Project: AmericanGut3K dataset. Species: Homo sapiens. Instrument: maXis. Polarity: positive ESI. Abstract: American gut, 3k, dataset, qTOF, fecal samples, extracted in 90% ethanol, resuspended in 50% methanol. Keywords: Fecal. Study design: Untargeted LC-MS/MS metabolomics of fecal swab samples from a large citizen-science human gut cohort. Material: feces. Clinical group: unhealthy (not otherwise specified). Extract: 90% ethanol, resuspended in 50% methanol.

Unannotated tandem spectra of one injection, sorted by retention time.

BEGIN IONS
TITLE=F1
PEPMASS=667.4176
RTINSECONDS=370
85.102 65
87.043 29
133.085 100
149.087 32
177.113 72
210.119 40
247.203 42
254.143 35
291.233 41
451.223 41
660.425 35
661.743 57
665.415 89
665.760 66
END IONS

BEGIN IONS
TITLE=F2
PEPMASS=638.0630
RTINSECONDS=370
85.100 37
89.058 57
124.082 26
133.084 100
144.076 21
166.087 24
177.110 55
221.138 23
291.229 31
595.339 22
635.333 39
636.072 34
636.368 24
638.061 54
END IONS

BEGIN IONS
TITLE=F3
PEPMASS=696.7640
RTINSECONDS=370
87.043 22
89.060 78
121.062 20
133.085 56
144.075 25
177.111 47
247.205 24
291.232 32
407.203 22
637.310 56
689.436 27
694.776 64
695.109 45
696.764 100
END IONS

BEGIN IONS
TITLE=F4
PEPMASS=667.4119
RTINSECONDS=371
87.043 14
89.058 48
133.084 53
155.098 17
166.090 14
177.111 49
221.137 19
247.207 14
291.229 16
407.202 14
451.228 15
665.423 44
665.758 45
667.410 100
END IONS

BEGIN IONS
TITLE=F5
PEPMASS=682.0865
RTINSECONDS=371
89.058 67
121.065 30
133.085 72
144.075 31
147.079 21
177.109 22
221.136 49
247.203 46
254.138 24
407.205 27
408.205 27
680.097 89
680.429 87
682.084 100
END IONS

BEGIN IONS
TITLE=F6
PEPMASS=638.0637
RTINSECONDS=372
85.100 17
89.058 62
133.084 97
147.079 18
166.088 18
177.111 55
188.100 23
221.136 23
247.204 24
407.200 18
630.403 18
636.074 40
636.410 54
638.060 100
END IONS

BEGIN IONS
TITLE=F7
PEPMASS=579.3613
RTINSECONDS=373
85.099 32
89.058 100
121.063 21
124.079 29
133.084 96
144.075 23
166.089 23
177.111 49
199.125 20
210.115 24
247.204 21
254.140 24
333.216 22
579.358 48
END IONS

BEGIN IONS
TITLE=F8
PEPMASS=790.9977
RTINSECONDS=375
89.058 36
121.064 9
131.071 7
133.084 46
177.109 19
221.137 9
227.199 17
247.204 17
265.164 7
291.231 14
407.205 10
788.520 45
789.028 40
790.999 100
END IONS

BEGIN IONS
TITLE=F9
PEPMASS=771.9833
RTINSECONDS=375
89.058 21
124.081 8
133.085 34
165.089 7
177.111 19
221.138 14
227.199 10
243.150 7
247.205 12
291.229 9
760.474 8
768.989 100
769.488 100
769.989 47
END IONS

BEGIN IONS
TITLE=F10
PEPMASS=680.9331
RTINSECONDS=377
87.043 9
89.058 29
133.084 38
177.111 22
221.136 14
227.200 22
247.205 15
291.230 10
669.941 7
672.418 12
672.923 15
678.453 24
678.961 19
680.934 100
END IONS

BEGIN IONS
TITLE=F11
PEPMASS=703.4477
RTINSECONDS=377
89.058 29
133.085 26
177.111 17
221.139 11
227.199 100
228.202 22
247.203 9
265.166 7
291.231 11
685.472 14
694.427 7
700.467 20
700.969 14
703.448 62
END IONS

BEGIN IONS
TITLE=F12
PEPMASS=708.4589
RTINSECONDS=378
87.042 3
89.059 5
121.063 3
133.084 6
177.111 3
199.124 3
221.136 3
507.277 2
705.424 50
705.926 40
706.427 20
706.929 6
708.460 100
END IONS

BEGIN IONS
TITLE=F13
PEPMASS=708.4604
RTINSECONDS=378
89.058 7
124.080 2
133.086 7
165.091 2
177.111 4
199.123 4
221.135 2
291.229 2
507.283 4
705.424 42
705.925 37
706.425 14
706.929 5
708.458 100
END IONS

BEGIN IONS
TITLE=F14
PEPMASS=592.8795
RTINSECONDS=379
85.099 12
89.058 47
121.063 15
133.085 56
165.089 10
177.112 21
221.137 11
227.199 100
232.132 11
247.205 22
581.885 9
584.366 17
591.353 17
592.877 43
END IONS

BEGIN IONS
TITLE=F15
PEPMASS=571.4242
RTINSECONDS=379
89.059 9
133.085 10
177.110 5
227.199 100
228.203 13
553.396 16
554.398 6
571.423 10
END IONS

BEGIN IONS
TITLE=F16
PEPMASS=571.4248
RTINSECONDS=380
89.058 11
133.084 8
177.110 7
227.199 100
228.203 13
553.393 15
554.399 5
571.425 9
END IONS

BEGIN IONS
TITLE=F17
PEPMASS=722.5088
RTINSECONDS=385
89.058 12
121.064 6
133.086 22
145.100 6
177.109 10
247.206 19
291.230 10
545.311 9
605.329 12
665.355 16
666.357 5
705.477 18
719.440 7
722.509 100
END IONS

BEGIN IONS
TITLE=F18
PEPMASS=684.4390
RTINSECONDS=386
175.150 2
186.087 2
200.100 2
215.089 4
230.110 2
259.116 2
331.168 3
333.183 2
419.222 2
597.322 4
598.321 3
681.395 3
681.476 3
684.439 100
END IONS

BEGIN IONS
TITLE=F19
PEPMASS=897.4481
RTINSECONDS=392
480.256 6
537.316 7
597.360 11
655.390 12
657.360 8
715.398 6
717.387 13
777.404 7
778.410 8
837.432 9
893.448 15
894.456 8
895.465 47
897.451 100
END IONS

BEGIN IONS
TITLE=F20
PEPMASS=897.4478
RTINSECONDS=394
537.319 11
597.347 6
657.350 6
716.405 7
717.397 9
777.411 12
778.407 9
837.422 30
838.432 5
839.432 6
893.458 10
894.457 9
895.473 22
897.451 100
END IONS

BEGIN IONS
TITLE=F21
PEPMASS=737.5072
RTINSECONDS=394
85.103 7
87.049 9
118.093 8
133.087 11
159.080 8
177.113 7
201.166 6
377.248 7
557.303 9
595.329 6
617.327 8
732.454 7
735.985 6
737.501 100
END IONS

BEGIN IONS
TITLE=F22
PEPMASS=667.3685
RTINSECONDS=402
133.084 5
311.282 3
325.279 4
427.281 7
547.320 15
605.366 5
606.373 5
607.344 21
608.355 5
663.497 4
664.372 7
664.468 8
665.385 16
667.368 100
END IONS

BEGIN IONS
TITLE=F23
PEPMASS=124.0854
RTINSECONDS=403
87.047 6
124.085 100
END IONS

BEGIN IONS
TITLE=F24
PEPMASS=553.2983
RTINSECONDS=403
161.131 10
163.156 12
187.098 9
231.208 12
433.239 15
491.295 13
493.240 13
493.281 33
540.333 10
550.366 9
550.399 10
551.268 13
551.322 29
553.299 100
END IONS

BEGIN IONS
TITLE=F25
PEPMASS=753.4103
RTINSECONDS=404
131.085 4
453.299 7
513.322 6
573.335 8
633.364 7
634.358 7
691.395 6
693.384 14
694.386 7
750.422 10
751.423 30
751.522 13
751.853 4
753.404 100
END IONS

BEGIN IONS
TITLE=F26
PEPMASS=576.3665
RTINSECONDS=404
135.119 43
161.131 42
175.142 69
259.195 43
259.238 92
260.243 53
341.243 48
379.280 61
499.324 100
500.328 62
517.317 54
521.303 58
552.320 43
574.382 43
END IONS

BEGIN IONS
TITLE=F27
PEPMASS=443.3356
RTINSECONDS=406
87.043 3
134.065 3
199.144 4
205.190 4
259.115 4
261.224 3
263.158 3
269.204 4
307.259 3
413.278 3
420.293 4
424.267 3
440.813 3
443.333 100
END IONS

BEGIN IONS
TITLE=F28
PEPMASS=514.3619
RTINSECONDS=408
81.030 37
99.075 23
115.082 34
117.089 100
175.131 75
186.124 35
233.178 34
253.149 25
261.127 57
303.228 23
313.200 38
511.275 24
511.325 76
511.829 37
END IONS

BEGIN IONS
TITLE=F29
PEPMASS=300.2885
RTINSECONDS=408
81.069 7
83.084 7
98.066 8
121.100 11
130.093 6
136.002 7
218.123 6
266.922 7
270.160 6
270.294 7
281.177 6
282.282 11
283.264 10
300.287 100
END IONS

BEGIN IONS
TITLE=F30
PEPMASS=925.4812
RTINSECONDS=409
625.372 10
685.396 8
686.392 5
743.436 6
745.415 6
803.454 6
805.427 6
863.473 10
865.454 19
866.451 6
867.460 6
921.502 6
923.500 35
925.482 100
END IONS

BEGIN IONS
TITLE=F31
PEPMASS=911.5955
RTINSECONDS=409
89.058 5
161.124 4
177.109 13
255.231 11
256.233 10
283.260 4
549.343 7
849.445 5
907.662 6
908.648 11
909.383 5
909.450 26
909.619 6
911.596 100
END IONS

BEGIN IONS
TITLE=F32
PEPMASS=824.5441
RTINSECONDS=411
89.059 3
144.077 3
213.162 3
255.231 4
256.237 5
583.329 3
705.393 3
820.580 5
821.469 3
821.530 6
821.606 3
822.499 2
822.754 3
824.544 100
END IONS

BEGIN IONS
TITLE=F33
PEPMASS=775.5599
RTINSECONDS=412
89.058 6
133.085 9
255.230 100
256.236 15
257.239 5
757.537 6
758.527 4
775.561 36
END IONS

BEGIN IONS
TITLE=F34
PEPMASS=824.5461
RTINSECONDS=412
101.067 4
177.113 4
256.228 4
282.247 3
293.132 3
299.921 6
525.328 3
745.395 4
763.387 4
769.427 5
820.482 7
820.585 3
822.454 4
824.543 100
END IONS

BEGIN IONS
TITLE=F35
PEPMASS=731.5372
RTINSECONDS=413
133.084 7
255.231 100
256.235 20
713.507 13
714.506 5
731.533 32
END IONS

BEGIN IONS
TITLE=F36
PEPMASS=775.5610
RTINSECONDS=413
89.060 6
133.086 11
177.113 14
255.231 100
256.233 15
265.172 4
299.254 4
347.334 5
538.355 5
669.913 5
757.541 8
759.539 5
772.447 4
775.561 37
END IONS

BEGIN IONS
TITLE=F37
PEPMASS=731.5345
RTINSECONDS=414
89.059 9
133.085 11
177.110 5
255.230 100
256.235 17
713.513 7
731.535 24
END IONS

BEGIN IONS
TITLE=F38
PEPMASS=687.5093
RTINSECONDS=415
89.059 4
133.085 8
177.112 4
255.230 100
256.233 18
669.481 24
670.480 7
687.509 36
END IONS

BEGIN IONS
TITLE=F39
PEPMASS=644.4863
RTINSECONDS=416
89.058 5
133.084 7
255.231 100
256.234 13
625.451 8
642.479 37
644.478 4
END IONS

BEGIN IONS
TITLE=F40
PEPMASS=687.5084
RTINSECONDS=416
89.058 9
127.108 6
131.074 5
133.083 12
221.135 6
255.230 100
256.234 17
311.192 5
383.915 5
496.806 5
669.479 12
669.729 5
670.493 8
687.501 19
END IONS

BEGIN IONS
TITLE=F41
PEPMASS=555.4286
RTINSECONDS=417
255.231 100
256.235 16
537.404 20
538.402 5
553.336 6
555.425 11
END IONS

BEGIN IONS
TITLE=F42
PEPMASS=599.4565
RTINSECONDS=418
89.059 6
255.230 100
256.232 11
581.424 15
599.454 13
END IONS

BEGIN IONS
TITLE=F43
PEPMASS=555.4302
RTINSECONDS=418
255.230 100
256.236 18
537.396 15
553.333 9
555.429 9
END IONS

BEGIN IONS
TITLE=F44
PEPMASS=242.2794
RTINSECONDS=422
83.084 1
85.099 3
95.084 1
99.111 1
127.144 1
202.133 1
225.094 1
242.283 100
END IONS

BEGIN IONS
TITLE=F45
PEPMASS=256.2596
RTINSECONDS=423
82.945 63
109.100 67
137.055 57
195.134 90
239.147 100
END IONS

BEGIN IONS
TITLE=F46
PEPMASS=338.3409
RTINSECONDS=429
95.085 12
97.098 11
111.116 9
141.126 9
168.037 10
184.170 11
254.246 18
282.292 11
296.301 11
303.299 12
319.306 10
321.313 20
336.296 9
338.337 100
END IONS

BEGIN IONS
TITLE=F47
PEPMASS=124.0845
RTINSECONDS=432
84.043 10
107.056 4
124.085 100
END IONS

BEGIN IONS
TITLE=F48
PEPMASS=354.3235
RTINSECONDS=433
75.025 9
77.003 11
113.080 12
117.072 9
118.074 9
131.089 17
313.291 21
314.290 9
329.298 9
331.302 100
332.303 11
338.336 30
349.311 13
354.319 29
END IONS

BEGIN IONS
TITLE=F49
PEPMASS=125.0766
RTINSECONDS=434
83.058 63
110.024 100
END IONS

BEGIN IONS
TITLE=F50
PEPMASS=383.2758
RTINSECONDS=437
100.073 6
107.050 6
137.132 9
149.095 6
184.889 6
258.085 6
259.125 7
270.201 7
282.103 6
338.284 9
381.299 9
383.276 100
END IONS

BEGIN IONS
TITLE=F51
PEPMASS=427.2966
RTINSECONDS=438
125.127 9
137.008 9
171.098 10
189.164 5
209.112 8
247.244 11
326.229 6
338.131 7
343.324 6
349.298 9
361.282 8
380.251 8
425.345 6
427.301 100
END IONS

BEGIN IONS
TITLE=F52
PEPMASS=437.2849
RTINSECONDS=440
95.084 4
98.983 70
126.136 7
165.158 12
173.134 4
317.247 6
321.272 4
355.379 4
375.299 16
377.266 25
421.284 5
434.367 6
435.311 8
437.286 100
END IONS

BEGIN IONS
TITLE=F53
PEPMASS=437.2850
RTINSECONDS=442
95.080 5
97.099 5
98.983 47
105.074 7
124.080 6
163.152 6
215.144 5
234.025 5
269.148 7
320.194 5
377.263 8
379.280 7
435.300 21
437.286 100
END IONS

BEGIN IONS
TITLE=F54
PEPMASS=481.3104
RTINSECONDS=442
85.101 5
89.057 17
95.083 5
105.072 5
133.089 10
221.136 8
261.257 6
283.261 40
284.270 12
311.138 5
323.152 5
339.283 5
448.420 5
481.306 100
END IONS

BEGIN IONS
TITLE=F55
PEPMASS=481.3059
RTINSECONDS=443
89.058 4
122.101 2
144.079 3
147.075 3
185.123 3
208.146 3
267.200 3
274.969 4
283.262 26
284.264 4
325.269 3
427.293 4
479.326 4
481.304 100
END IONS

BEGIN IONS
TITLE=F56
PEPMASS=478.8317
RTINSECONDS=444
81.032 63
89.057 38
90.059 30
113.128 39
131.074 37
137.130 27
182.038 34
189.113 29
242.283 37
283.259 100
311.136 27
462.315 28
475.370 29
476.296 30
END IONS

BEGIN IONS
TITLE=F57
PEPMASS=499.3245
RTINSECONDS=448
80.053 6
85.099 3
124.080 4
168.102 3
243.156 3
256.157 3
257.197 3
261.260 5
278.177 5
312.294 4
496.341 3
497.271 3
497.357 10
499.327 100
END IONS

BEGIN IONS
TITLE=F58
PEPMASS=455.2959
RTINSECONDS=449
135.088 4
163.034 4
163.144 6
176.158 4
205.105 4
215.183 4
225.085 4
260.101 5
306.224 6
392.742 6
392.953 4
393.293 4
453.343 4
455.302 100
END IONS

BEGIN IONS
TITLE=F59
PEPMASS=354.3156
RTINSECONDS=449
75.026 15
77.003 14
83.083 18
89.040 14
113.079 12
117.072 14
131.088 20
148.087 15
295.280 14
313.287 15
314.296 15
331.302 100
332.305 47
354.314 37
END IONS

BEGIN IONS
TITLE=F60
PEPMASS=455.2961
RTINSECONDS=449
98.980 2
99.080 3
117.085 2
125.022 2
165.141 2
177.162 2
179.183 2
284.812 3
291.226 2
310.126 3
436.286 2
444.435 2
453.264 3
455.297 100
END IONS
